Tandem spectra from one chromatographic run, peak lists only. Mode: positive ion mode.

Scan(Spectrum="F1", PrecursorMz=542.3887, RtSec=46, ms2={81.0285: 49, 99.0783: 30, 101.0986: 26, 108.0896: 44, 115.1097: 31, 116.1155: 21, 117.0906: 97, 173.1553: 56, 175.1322: 100, 175.1851: 21, 176.1326: 24, 177.1493: 22, 222.1411: 26, 231.1620: 26, 231.1952: 21, 231.2710: 23, 233.1740: 45, 234.1723: 35, 243.1772: 24, 289.8746: 31, 291.2196: 26, 292.2154: 22, 337.2352: 23, 339.1469: 22, 342.1314: 25, 347.2765: 22, 358.0410: 33, 367.3060: 26, 369.2666: 39, 371.2439: 23, 395.8506: 28, 407.3119: 26, 429.2674: 27, 465.3532: 25, 468.8120: 22, 487.3387: 26})

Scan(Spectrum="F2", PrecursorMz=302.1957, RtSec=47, ms2={84.9616: 9, 86.0980: 12, 102.0910: 40, 123.1194: 13, 124.1202: 14, 143.1206: 18, 153.0480: 9, 167.0861: 8, 186.1071: 19, 192.9500: 7, 202.1035: 9, 214.1440: 12, 218.8969: 11, 243.0819: 9, 245.0846: 12, 246.1395: 9, 247.0277: 9, 248.7804: 11, 257.1467: 15, 258.1457: 10, 266.1484: 11, 272.1106: 11, 278.0558: 6, 285.1068: 10, 290.9402: 12, 294.0566: 8, 302.1957: 100})

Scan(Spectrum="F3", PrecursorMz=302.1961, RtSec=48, ms2={94.0630: 8, 102.0907: 37, 103.0948: 27, 120.0803: 10, 123.1185: 32, 155.0353: 7, 157.1002: 14, 162.0560: 12, 185.1278: 17, 188.0221: 10, 189.1269: 8, 191.0957: 11, 200.1334: 7, 202.0877: 6, 203.1252: 14, 206.9807: 14, 215.1011: 13, 215.1396: 12, 216.0367: 9, 229.1199: 10, 230.9927: 10, 242.9725: 8, 244.0664: 9, 244.8448: 11, 246.1304: 13, 260.1432: 8, 273.0775: 11, 274.1877: 11, 282.9825: 12, 283.0327: 13, 284.9692: 11, 286.1336: 10, 287.1653: 8, 302.1971: 100})

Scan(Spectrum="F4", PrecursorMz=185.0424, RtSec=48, ms2={81.0698: 27, 84.9580: 30, 102.0922: 29, 102.9472: 24, 115.9697: 31, 130.9636: 25, 138.0583: 26, 143.9582: 19, 145.0714: 14, 161.9673: 28, 167.0270: 26, 167.1119: 24, 169.1234: 17, 174.9797: 19, 178.9801: 24, 185.0437: 100})

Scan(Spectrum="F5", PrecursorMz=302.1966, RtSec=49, ms2={102.0921: 13, 105.0286: 11, 121.9730: 10, 123.1164: 16, 142.9372: 5, 144.9634: 9, 163.0817: 8, 170.0076: 9, 175.0717: 6, 182.0704: 13, 183.1145: 9, 186.1017: 8, 194.1635: 10, 195.1137: 8, 202.1144: 12, 202.9973: 6, 208.9851: 13, 221.0620: 7, 233.0339: 10, 233.0704: 9, 242.0822: 8, 251.1134: 10, 255.0386: 10, 255.0641: 5, 256.1263: 8, 258.9366: 12, 260.1301: 8, 261.0238: 9, 275.0190: 8, 276.0338: 7, 277.9695: 4, 279.0663: 6, 285.7628: 3, 286.1737: 8, 288.8718: 9, 302.1966: 100})

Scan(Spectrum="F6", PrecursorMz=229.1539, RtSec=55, ms2={141.0529: 28, 151.9706: 22, 168.0656: 21, 175.7838: 5, 181.9762: 16, 217.0826: 29, 221.0174: 16, 223.1215: 5, 229.1545: 100})

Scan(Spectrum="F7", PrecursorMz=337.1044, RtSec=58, ms2={101.0646: 20, 129.1037: 20, 132.0804: 21, 157.0927: 18, 173.0802: 14, 173.1509: 26, 177.0722: 19, 183.1119: 26, 192.0962: 25, 195.0748: 12, 201.0048: 15, 225.1222: 17, 259.0329: 15, 268.9172: 27, 269.0446: 23, 303.2697: 15, 308.9139: 21, 314.9777: 21, 318.0459: 15, 319.0376: 17, 319.1977: 13, 320.0984: 18, 320.3871: 4, 321.0184: 22, 335.1613: 18, 337.1048: 100})

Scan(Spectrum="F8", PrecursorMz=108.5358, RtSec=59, ms2={90.9483: 21, 97.5144: 32, 98.5119: 100, 98.5337: 10})

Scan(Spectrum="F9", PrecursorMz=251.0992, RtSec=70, ms2={84.9468: 59, 120.0800: 62, 150.0836: 32, 158.9248: 51, 180.9192: 41, 191.9441: 62, 198.9322: 86, 205.0422: 46, 216.9446: 51, 231.0921: 100, 232.9759: 84, 233.0336: 97, 234.9496: 81, 235.1055: 62})

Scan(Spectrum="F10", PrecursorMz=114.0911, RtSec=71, ms2={113.0584: 31, 114.0912: 100, 114.3730: 26})

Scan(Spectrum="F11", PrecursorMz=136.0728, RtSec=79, ms2={135.0422: 11, 136.0733: 100, 136.2530: 4, 136.4018: 3})

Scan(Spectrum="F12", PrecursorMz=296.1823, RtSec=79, ms2={133.0777: 11, 153.1267: 6, 161.0812: 13, 165.0944: 16, 181.0774: 12, 181.1257: 5, 183.0497: 10, 183.0974: 100, 183.1467: 12, 183.1953: 10, 183.9643: 6, 184.1059: 29, 219.1120: 8, 232.0256: 25, 234.0625: 8, 251.1196: 12, 256.8929: 12, 267.0066: 13, 268.8810: 15, 276.9338: 11, 277.1163: 14, 278.0922: 16, 279.0661: 10})

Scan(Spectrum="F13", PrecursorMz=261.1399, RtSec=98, ms2={86.0971: 70, 87.0893: 35, 132.0779: 23, 132.1018: 100, 133.0937: 37, 142.0514: 33, 159.0856: 23, 166.0552: 29, 172.0675: 22, 181.0612: 24, 189.0143: 24, 198.1093: 85, 215.0160: 42, 221.0795: 17, 232.0831: 27, 233.0763: 48, 235.2613: 15, 243.0464: 17, 243.1614: 35, 244.0597: 33, 244.1189: 30})

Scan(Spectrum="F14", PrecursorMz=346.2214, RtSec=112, ms2={84.0770: 8, 98.9908: 11, 102.0907: 28, 103.0943: 19, 104.0570: 13, 113.0603: 10, 123.1155: 9, 130.0326: 5, 145.0516: 10, 146.0487: 6, 160.9898: 6, 183.0303: 5, 183.0977: 6, 184.1718: 8, 201.1169: 6, 219.0435: 9, 233.0848: 5, 234.0801: 8, 237.0449: 5, 238.0547: 10, 245.0744: 8, 255.0505: 9, 263.0602: 5, 265.0731: 7, 274.0842: 6, 274.1172: 6, 278.0416: 10, 283.1018: 6, 285.0486: 10, 285.1697: 13, 299.3519: 6, 301.0668: 6, 324.1969: 5, 326.9746: 7, 346.2219: 100})

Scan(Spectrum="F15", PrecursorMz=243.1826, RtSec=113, ms2={86.0609: 9, 101.0224: 13, 102.0918: 74, 103.0946: 10, 116.0017: 11, 120.0800: 6, 123.1139: 12, 123.9693: 6, 128.1075: 7, 145.0544: 12, 167.1013: 12, 184.1046: 11, 185.1735: 10, 189.8530: 8, 190.0616: 14, 193.1407: 13, 198.1209: 8, 202.1067: 20, 202.1723: 10, 221.0765: 10, 227.1373: 8, 243.1819: 100})

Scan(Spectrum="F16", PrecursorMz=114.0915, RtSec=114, ms2={96.0842: 8, 114.0922: 100})

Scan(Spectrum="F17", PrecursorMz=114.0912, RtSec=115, ms2={114.0911: 100, 114.1432: 14, 114.2007: 9, 114.4647: 7, 114.5564: 7})

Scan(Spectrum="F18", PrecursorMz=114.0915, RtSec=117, ms2={95.9965: 8, 114.0917: 100})

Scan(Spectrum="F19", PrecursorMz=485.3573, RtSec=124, ms2={102.0903: 22, 130.0534: 21, 133.0731: 30, 148.0584: 24, 158.0700: 18, 169.1362: 20, 184.1708: 24, 201.1261: 31, 237.1039: 18, 242.0883: 27, 253.1086: 23, 253.1624: 20, 255.1117: 17, 272.1269: 19, 279.0961: 21, 293.9438: 26, 299.6768: 28, 302.1572: 24, 302.2053: 18, 303.1955: 26, 326.8172: 26, 387.6559: 22, 395.2128: 17, 399.1141: 20, 406.0226: 21, 418.0525: 31, 421.8192: 17, 441.4709: 21, 441.7262: 29, 466.1551: 17, 467.2220: 24, 477.6885: 29, 480.2513: 36, 483.2016: 19, 483.2498: 19, 485.3562: 100})

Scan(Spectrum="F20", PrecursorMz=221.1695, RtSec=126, ms2={102.0908: 57, 123.1169: 29, 135.0447: 20, 139.0781: 27, 167.0759: 22, 177.0537: 28, 204.0600: 26, 207.1411: 15, 221.1698: 100})

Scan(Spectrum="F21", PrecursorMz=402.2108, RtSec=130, ms2={101.0205: 10, 111.0790: 10, 123.1017: 13, 123.1174: 10, 138.1050: 16, 145.0569: 12, 160.0945: 11, 176.0903: 16, 188.1038: 13, 194.0830: 13, 202.1071: 100, 203.1125: 18, 211.1238: 10, 225.0444: 11, 225.1071: 14, 242.0791: 9, 281.1126: 16, 281.9814: 12, 290.1322: 10, 291.1134: 13, 307.0370: 13, 327.2567: 15, 338.0402: 12, 341.1228: 11, 344.0421: 10, 345.1216: 12, 348.9985: 11, 359.1195: 13, 359.1610: 13, 376.0363: 10, 378.9189: 19, 382.4236: 13, 392.1033: 13, 400.1732: 17, 400.2090: 20, 402.2128: 90})

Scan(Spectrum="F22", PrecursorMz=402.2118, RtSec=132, ms2={123.1141: 19, 129.1038: 24, 137.0680: 22, 141.1029: 22, 145.0475: 24, 147.0957: 20, 151.9832: 19, 158.0928: 20, 185.0818: 20, 202.1060: 100, 203.1106: 32, 228.1233: 22, 240.1375: 19, 243.1340: 19, 244.1412: 22, 250.9370: 24, 254.1080: 19, 292.1613: 19, 299.1294: 18, 306.0716: 22, 308.6622: 27, 317.0277: 19, 322.1078: 23, 332.1024: 19, 338.0663: 22, 347.0522: 19, 351.1191: 23, 357.0925: 25, 364.1530: 19, 376.1721: 20, 382.9890: 20, 383.2190: 23, 383.9991: 21, 397.1836: 20, 400.6599: 20, 402.2086: 79})

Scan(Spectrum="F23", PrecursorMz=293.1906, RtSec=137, ms2={81.0715: 6, 95.0834: 10, 102.0911: 79, 103.0925: 7, 122.9735: 7, 123.1166: 39, 123.1613: 5, 128.1007: 5, 129.1080: 6, 145.0491: 26, 162.0785: 7, 164.1412: 6, 184.1707: 10, 193.0493: 7, 193.1388: 85, 193.1905: 9, 194.1355: 6, 202.0758: 10, 202.1078: 100, 203.1096: 10, 206.1416: 7, 222.9400: 6, 225.0502: 6, 228.0867: 8, 228.1218: 9, 235.1058: 7, 241.0543: 7, 247.0637: 9, 261.1329: 9, 266.9511: 6, 274.1079: 5, 275.0815: 7, 277.1063: 6, 284.1852: 10, 289.0712: 6, 293.1900: 98})

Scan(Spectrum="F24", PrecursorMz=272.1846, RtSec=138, ms2={105.0728: 9, 109.0627: 11, 115.0385: 6, 123.1142: 12, 173.1009: 6, 175.1190: 7, 185.0868: 6, 198.0901: 7, 199.1959: 3, 202.1080: 9, 203.0936: 4, 205.8958: 4, 207.0318: 5, 211.0976: 10, 213.1220: 8, 214.9108: 7, 220.1004: 7, 223.1065: 6, 225.1517: 6, 226.1749: 6, 227.0172: 4, 228.0957: 7, 231.0830: 9, 231.1375: 6, 234.9473: 7, 255.0606: 7, 255.1083: 5, 272.1846: 100})

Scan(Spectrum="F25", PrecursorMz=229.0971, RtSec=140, ms2={107.0527: 24, 140.0708: 19, 169.1336: 14, 170.0620: 16, 170.0828: 27, 183.0917: 19, 184.0953: 17, 184.1210: 19, 197.1020: 19, 209.0628: 24, 229.0993: 100})

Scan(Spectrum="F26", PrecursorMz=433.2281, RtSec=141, ms2={88.0372: 10, 134.0468: 8, 139.0498: 8, 175.0749: 26, 176.1036: 8, 185.0525: 20, 187.1121: 11, 203.0677: 19, 204.0656: 10, 207.1324: 9, 210.1210: 9, 215.1156: 9, 215.1360: 10, 218.1110: 9, 231.1695: 42, 231.1992: 11, 232.1723: 16, 253.0137: 8, 256.1324: 11, 257.1357: 8, 274.1393: 18, 277.1070: 9, 279.8820: 10, 284.1238: 100, 284.1762: 10, 284.2736: 11, 285.1065: 10, 286.0997: 13, 302.0865: 15, 302.1354: 65, 315.1085: 9, 401.1580: 10, 415.2282: 16, 419.1814: 10, 431.2420: 14, 433.2295: 46})

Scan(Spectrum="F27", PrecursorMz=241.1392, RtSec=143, ms2={102.0911: 12, 109.0587: 10, 123.1150: 16, 132.1027: 41, 153.1269: 11, 177.1252: 30, 179.0733: 10, 179.1133: 15, 184.1752: 18, 197.1068: 32, 197.1154: 21, 197.1251: 24, 202.1034: 27, 204.1112: 11, 208.0506: 16, 224.0448: 17, 225.1162: 18, 225.1491: 11, 241.1396: 100})

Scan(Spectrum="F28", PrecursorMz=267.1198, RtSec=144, ms2={114.9364: 13, 163.1100: 10, 178.2298: 20, 179.1029: 12, 207.0640: 14, 207.1013: 8, 207.9792: 7, 209.0777: 8, 210.1214: 15, 221.0595: 16, 230.9083: 20, 231.0687: 10, 249.1046: 18, 265.0974: 16, 267.1202: 100})

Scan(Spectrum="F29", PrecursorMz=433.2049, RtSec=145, ms2={86.0962: 26, 159.0869: 14, 168.1046: 11, 186.0476: 10, 188.0686: 9, 198.1214: 8, 201.1292: 11, 203.0657: 8, 205.0998: 9, 207.1126: 9, 209.0776: 11, 232.1899: 8, 242.1135: 9, 245.1161: 10, 245.1660: 11, 249.0708: 23, 250.8614: 14, 253.0298: 10, 265.1036: 10, 281.1464: 10, 283.1569: 10, 284.1026: 10, 314.8614: 14, 332.7669: 15, 334.1161: 11, 336.6727: 11, 337.0857: 9, 350.1421: 10, 354.2082: 8, 358.0001: 9, 360.0263: 10, 376.3961: 11, 378.0632: 10, 415.1713: 10, 431.2466: 10, 433.2059: 100})

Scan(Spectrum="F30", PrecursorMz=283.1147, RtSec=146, ms2={97.0451: 8, 121.0860: 8, 123.0398: 4, 131.9658: 4, 146.9941: 5, 156.9877: 6, 180.1380: 7, 199.0527: 7, 209.0829: 5, 210.1324: 8, 211.1267: 6, 225.0694: 7, 227.0534: 4, 238.0462: 11, 245.0658: 7, 259.0281: 6, 260.0272: 4, 260.1557: 5, 265.1161: 6, 265.1388: 5, 266.1352: 5, 267.1563: 5, 281.1025: 8, 281.1359: 4, 283.1159: 100})

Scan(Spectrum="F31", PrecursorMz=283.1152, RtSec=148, ms2={110.0718: 13, 116.9863: 16, 123.1173: 13, 128.1483: 17, 133.0848: 13, 145.0906: 16, 163.0717: 17, 171.0609: 15, 173.0960: 17, 174.0536: 13, 197.1134: 10, 202.1160: 13, 205.0484: 19, 207.0523: 14, 208.0622: 11, 210.0374: 12, 210.0923: 13, 231.1319: 13, 231.1743: 13, 243.0998: 9, 251.0347: 10, 252.0589: 17, 254.0412: 7, 259.0554: 19, 260.0693: 13, 263.9051: 13, 264.9089: 13, 265.1409: 16, 266.1161: 13, 266.1421: 11, 275.0126: 9, 276.8983: 6, 281.0161: 9, 281.1339: 12, 283.1141: 100})

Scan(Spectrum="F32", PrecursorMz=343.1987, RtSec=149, ms2={102.0921: 25, 123.1166: 45, 134.0421: 15, 134.1066: 27, 143.1063: 21, 156.0758: 22, 165.0484: 23, 168.0656: 16, 181.0504: 16, 181.0828: 16, 195.0664: 20, 197.0797: 18, 199.1596: 28, 202.1075: 100, 213.9167: 20, 228.1230: 17, 243.1435: 25, 249.1103: 18, 250.0258: 21, 261.0623: 19, 265.0643: 17, 269.1457: 21, 283.1396: 18, 286.1029: 21, 289.1527: 22, 299.1565: 16, 301.1265: 21, 301.9565: 23, 305.0442: 18, 323.9399: 24, 324.2303: 18, 325.0951: 16, 326.0150: 16, 330.1740: 23, 341.0823: 21, 341.1516: 16})

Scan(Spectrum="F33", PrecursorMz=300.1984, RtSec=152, ms2={99.0476: 9, 102.0907: 54, 103.0946: 31, 115.0369: 19, 123.1174: 26, 124.1204: 8, 144.0632: 8, 145.0451: 15, 159.0430: 20, 159.0640: 32, 159.0831: 8, 160.0668: 8, 162.0761: 10, 176.0934: 8, 184.1682: 8, 193.1356: 34, 202.1064: 41, 203.0313: 10, 203.1128: 8, 216.1225: 25, 217.1346: 8, 224.1251: 9, 228.1210: 11, 234.1783: 11, 239.1351: 12, 241.0236: 10, 242.1399: 21, 243.0591: 8, 243.0995: 8, 259.2218: 11, 281.1359: 8, 291.1235: 10, 298.1756: 9, 298.2444: 8, 300.1959: 100})

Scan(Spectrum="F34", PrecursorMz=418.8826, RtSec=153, ms2={86.0961: 23, 106.0503: 33, 110.0696: 13, 123.1159: 25, 129.0493: 13, 143.1134: 12, 166.0861: 14, 170.0594: 14, 176.0915: 47, 181.1029: 13, 202.1214: 14, 209.1405: 14, 216.1199: 100, 217.1280: 21, 221.0811: 14, 242.1429: 16, 243.1429: 14, 246.0801: 14, 249.0317: 14, 253.0905: 14, 303.1168: 16, 324.1657: 16, 334.9787: 14, 348.1667: 14, 362.1487: 12, 370.6607: 17, 370.8678: 15, 374.8709: 19, 383.2144: 13, 384.0999: 15, 401.4170: 13, 410.6988: 13, 412.8730: 15, 413.8690: 17, 416.2282: 90, 417.2331: 49})

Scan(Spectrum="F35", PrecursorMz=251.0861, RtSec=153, ms2={111.0831: 48, 119.0849: 56, 130.0670: 63, 137.0305: 69, 185.0978: 50, 186.9829: 46, 191.1040: 100, 192.9361: 33, 197.0489: 40, 198.1463: 33, 211.1085: 46, 216.0833: 33, 216.9536: 38, 233.1403: 54, 234.9384: 60, 234.9611: 65, 240.9308: 65, 248.9971: 29, 251.0900: 63})

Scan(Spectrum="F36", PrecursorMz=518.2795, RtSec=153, ms2={99.0466: 14, 129.1014: 16, 155.0723: 16, 155.1212: 15, 168.1147: 15, 169.0973: 14, 186.1070: 16, 214.1147: 17, 217.0810: 17, 225.0892: 16, 244.1096: 16, 270.0972: 14, 283.1516: 14, 297.1483: 18, 308.1021: 17, 311.2070: 18, 325.1860: 17, 328.2300: 17, 343.1942: 14, 354.2413: 17, 385.4124: 14, 404.1628: 21, 410.2429: 19, 414.2783: 15, 424.2440: 18, 433.9920: 21, 445.7492: 17, 454.2276: 17, 457.5272: 16, 461.2406: 15, 481.2642: 15, 491.2458: 14, 498.2845: 15, 512.6044: 19, 512.9401: 22, 518.2855: 100})

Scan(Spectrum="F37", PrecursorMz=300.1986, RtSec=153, ms2={84.0823: 5, 102.0917: 43, 115.0391: 11, 123.0952: 5, 123.1173: 61, 124.1181: 9, 128.1129: 4, 133.0388: 6, 144.0640: 9, 145.0506: 18, 158.9226: 5, 159.0667: 24, 176.0931: 8, 178.0993: 6, 184.0996: 5, 184.1720: 5, 191.1149: 4, 193.1388: 62, 194.1442: 6, 202.1075: 64, 203.1055: 6, 216.1250: 30, 216.1743: 4, 228.1240: 9, 242.1427: 9, 245.1160: 4, 264.1607: 4, 284.1833: 7, 295.1096: 5, 298.2413: 4, 300.2001: 100})

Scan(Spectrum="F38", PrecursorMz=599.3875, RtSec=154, ms2={99.0487: 9, 102.0936: 11, 110.0718: 12, 123.1151: 10, 128.1055: 10, 131.0456: 11, 168.0632: 12, 194.1165: 11, 201.0359: 12, 202.1047: 19, 216.1216: 16, 219.0385: 14, 242.1382: 10, 250.0764: 11, 274.1316: 10, 290.1495: 12, 298.1962: 10, 299.2016: 11, 300.0530: 10, 303.2004: 12, 317.9963: 10, 324.2191: 11, 328.1763: 14, 338.9015: 10, 341.2629: 12, 374.0890: 10, 385.2637: 15, 443.0545: 10, 485.2530: 9, 535.9802: 13, 541.2953: 12, 551.6114: 10, 581.5146: 14, 592.6222: 10, 593.9706: 20, 599.3912: 100})

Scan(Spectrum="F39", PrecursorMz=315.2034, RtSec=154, ms2={90.0525: 20, 102.0908: 100, 116.0748: 12, 123.1191: 25, 129.0856: 17, 149.0551: 19, 162.0661: 14, 165.0894: 16, 173.0174: 20, 174.1035: 22, 175.0982: 19, 176.1143: 13, 184.1698: 23, 192.1046: 17, 204.0686: 13, 208.0191: 14, 218.0435: 13, 225.0864: 20, 250.0638: 18, 255.1183: 12, 257.1358: 11, 261.1559: 13, 263.1260: 11, 272.0549: 14, 272.1634: 15, 274.8508: 12, 279.0665: 14, 279.1197: 13, 287.1146: 14, 289.1090: 13, 291.1136: 14, 298.1175: 24, 298.1862: 16, 313.1320: 14, 313.1602: 13, 315.2018: 24})

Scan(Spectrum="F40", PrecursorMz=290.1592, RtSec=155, ms2={102.0842: 34, 103.0947: 9, 110.9007: 10, 112.0741: 20, 113.0611: 22, 123.1168: 17, 137.1146: 16, 154.1222: 19, 156.0636: 10, 173.1064: 15, 181.0535: 20, 189.0393: 20, 193.0580: 19, 202.1100: 24, 203.1138: 16, 205.0740: 19, 208.0995: 15, 226.0795: 11, 228.1232: 16, 228.1894: 16, 228.8668: 4, 231.0835: 21, 246.1210: 13, 246.1684: 41, 247.0921: 30, 253.0455: 17, 261.1012: 8, 271.1327: 16, 271.1590: 6, 273.0742: 17, 279.1097: 9, 288.1414: 21, 288.1786: 16, 290.1616: 100})

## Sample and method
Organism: Homo sapiens
Mass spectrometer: maXis
Preparation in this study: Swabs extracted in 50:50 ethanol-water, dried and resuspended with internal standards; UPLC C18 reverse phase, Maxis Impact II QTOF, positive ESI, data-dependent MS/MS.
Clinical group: healthy
Material: skin swab, chest
Method: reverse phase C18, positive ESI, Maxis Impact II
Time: Week 7
Dataset: Lululemon clothes study
Tags: clothes, beauty
